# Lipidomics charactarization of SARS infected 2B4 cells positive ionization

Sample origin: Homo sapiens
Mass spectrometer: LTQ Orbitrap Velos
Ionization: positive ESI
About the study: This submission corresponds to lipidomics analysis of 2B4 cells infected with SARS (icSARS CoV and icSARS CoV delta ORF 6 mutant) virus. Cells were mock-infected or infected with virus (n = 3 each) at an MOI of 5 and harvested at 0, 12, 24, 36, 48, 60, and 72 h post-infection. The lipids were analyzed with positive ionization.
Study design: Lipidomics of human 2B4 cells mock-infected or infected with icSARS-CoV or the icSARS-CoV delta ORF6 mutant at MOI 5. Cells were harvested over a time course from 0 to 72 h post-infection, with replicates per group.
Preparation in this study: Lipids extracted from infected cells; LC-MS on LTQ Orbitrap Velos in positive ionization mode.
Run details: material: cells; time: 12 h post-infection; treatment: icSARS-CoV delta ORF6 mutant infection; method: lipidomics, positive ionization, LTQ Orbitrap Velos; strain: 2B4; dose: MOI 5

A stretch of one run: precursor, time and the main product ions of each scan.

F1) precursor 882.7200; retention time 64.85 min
865.7773,999
622.5646,230
535.5903,222
184.0147,210
623.5267,189
795.5883,177
611.6283,145
561.4945,145
581.6379,129
601.5917,124
823.6434,114
597.5779,91
286.9437,80
536.5375,80

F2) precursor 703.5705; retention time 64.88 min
184.0346,999
685.5845,180
364.2438,100
365.2483,90
339.2838,29
340.2684,25

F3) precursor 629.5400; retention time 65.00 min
341.2891,999
342.2915,451
345.2627,233
343.2849,233
271.2074,97
289.2190,63
611.5298,58
267.1941,52
555.5397,35
612.5151,35
203.1256,34
327.3103,30
270.1780,27
177.0734,26

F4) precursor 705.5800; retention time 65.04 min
184.0071,999
579.3629,132
687.6149,100
184.9733,50

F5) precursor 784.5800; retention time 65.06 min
184.0204,999
725.5534,610
724.5572,125
601.5558,85
643.6622,59
767.5495,49
184.8775,45
599.6439,43
726.4070,37
600.6279,28
766.5560,27
511.5726,25
539.6304,25
392.2811,24

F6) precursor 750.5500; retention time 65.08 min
364.2424,999
390.2620,745
387.2753,484
732.5664,339
392.2875,283
361.2596,193
609.6180,147
365.2523,79
359.2535,64
184.0469,63
707.5316,48
366.3361,34
626.5646,28
266.3016,27

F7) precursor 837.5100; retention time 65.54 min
652.5765,999
463.4547,881
778.6569,749
445.4486,460
183.9699,230
777.6906,208
820.2733,183
339.9541,121
651.6166,89
564.5226,83
565.6132,82
583.4977,80
563.6040,58
569.5413,58

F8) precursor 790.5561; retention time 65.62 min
605.5602,999
649.5738,137
183.9994,105
731.4552,40
606.2935,33
747.4381,32

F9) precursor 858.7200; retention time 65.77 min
841.7530,999
184.0009,570
587.5258,485
549.5028,465
573.4862,362
561.5135,353
559.4866,343
601.5320,212
823.7432,170
599.5248,139
575.5283,129
589.5375,129
585.5123,127
535.5044,122

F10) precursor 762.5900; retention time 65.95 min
184.0116,999
577.5430,348
185.0020,236
186.0225,107
621.6019,45
378.2551,44

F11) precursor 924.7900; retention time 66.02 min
907.7758,999
577.5168,180
625.5068,168
576.5098,162
653.5490,153
624.5165,120
652.5510,100
603.5188,92
651.5396,83
602.5956,75
575.5007,67
889.7615,56
627.5260,49
626.4890,40

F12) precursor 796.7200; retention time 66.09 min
551.4901,999
550.4937,767
523.4600,723
496.4456,543
522.4737,511
497.4315,478
525.4766,391
524.4637,387
579.5132,331
779.6990,235
578.5201,214
495.4491,204
549.5092,197
521.4790,152

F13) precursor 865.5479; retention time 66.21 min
491.5128,999
473.5131,583
848.4430,120
339.9858,98

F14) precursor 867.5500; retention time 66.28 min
493.4969,999
491.5135,737
492.5411,501
475.5249,485
473.5079,467
782.6032,320
474.5208,302
850.5558,258
808.7703,96
339.9589,92
849.7509,85
341.9713,70
807.6492,43
585.5372,41

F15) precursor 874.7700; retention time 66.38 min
857.7955,999
575.5251,610
603.5483,610
577.5392,408
602.5551,396
574.5209,384
576.5369,315
601.5460,228
839.7686,140
573.5242,130
605.5541,59
604.5461,52
551.5152,50
550.5076,45

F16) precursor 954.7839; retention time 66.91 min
672.4997,999
626.5155,384
671.4986,372
604.5354,349
351.2301,221
650.5221,202
625.5096,200
649.5114,179
698.4727,142
603.5334,134
331.8972,118
113.9090,114
256.2354,114
772.7512,112

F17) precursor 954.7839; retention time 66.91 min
954.7982,999
672.5554,257
609.5243,164
626.5314,156
671.5436,109
937.9069,108
625.5528,80
697.5413,78
673.6442,23
351.2812,22
650.5858,17
936.9101,11
352.3800,9
698.6298,9

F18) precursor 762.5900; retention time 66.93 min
184.0084,999
577.5181,318
184.9966,260
186.0040,95
378.2637,40
744.6600,20

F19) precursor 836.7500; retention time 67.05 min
565.5308,999
563.5313,941
564.5480,764
651.5628,729
551.5193,682
550.5209,611
537.4863,601
562.5242,523
819.7692,500
536.4893,490
579.5430,468
577.5362,371
578.5672,355
549.5319,271

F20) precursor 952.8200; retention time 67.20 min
935.8188,999
653.5750,347
652.5511,260
605.5689,228
604.5552,219
603.5778,94
651.5586,80
917.8120,54
936.4395,32
935.0295,31
314.1975,20
602.5539,20

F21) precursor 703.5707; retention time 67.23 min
184.0083,999
685.5594,181
364.2285,105
365.3153,100
340.3334,28

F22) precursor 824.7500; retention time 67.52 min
551.5187,999
579.5507,976
550.5287,895
524.5164,874
578.5613,804
525.5000,764
523.5202,305
549.5368,270
807.7537,245
577.5588,209
552.5306,76
553.5470,73
806.7412,39
526.1435,30

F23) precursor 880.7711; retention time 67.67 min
880.7789,999
535.5275,529
598.5144,320
597.4966,267
863.7692,264
623.5336,165
624.5441,124
626.5423,119
599.5203,110
625.5328,98
600.5259,87
609.5654,74
821.7636,40
621.5140,34

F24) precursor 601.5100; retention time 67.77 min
319.2408,999
265.2178,688
263.2031,613
339.2780,533
527.4988,513
545.5241,513
245.1817,246
321.2794,191
337.2544,183
509.5087,166
583.5225,142
247.2149,135
163.1151,122
149.0812,118

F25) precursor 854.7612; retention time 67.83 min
510.5241,999
509.5329,677
598.5302,677
838.7874,635
572.5072,292
600.5505,271
599.5401,264
597.5300,247
610.5738,171
571.5021,159
573.5121,117
601.5838,85
626.6542,64
574.5881,61

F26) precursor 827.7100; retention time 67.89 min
571.5048,999
599.5262,467
545.4783,437
573.5244,382
572.4959,375
628.5947,177
600.5529,169
574.5049,133
549.5216,115
546.4930,109
551.5128,70
577.5078,61
543.4674,56
523.5167,52

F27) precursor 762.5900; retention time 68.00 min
184.0149,999
184.9962,239
577.5452,226
186.0324,91
378.2617,39
621.6458,22

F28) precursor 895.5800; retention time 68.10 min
521.5833,999
612.6153,715
519.5610,653
503.5920,500
520.6324,410
611.5417,403
501.6849,401
626.6004,399
878.8205,386
502.5961,295
625.6769,283
613.5916,252
877.9918,226
550.5665,222

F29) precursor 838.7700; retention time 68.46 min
565.5501,999
564.5422,817
538.5228,418
539.5258,405
553.5543,363
552.5482,347
579.5658,340
578.5576,274
551.5335,253
563.5227,229
537.5384,189
821.7950,186
593.5753,186
653.5815,168

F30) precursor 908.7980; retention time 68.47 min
184.0719,999
311.2349,535
312.2375,261
283.0179,224
293.2239,221
626.5202,215
625.5193,209
213.1592,179
651.7943,141
296.8926,138
181.9597,136
192.8922,133
603.5703,131
121.1564,130
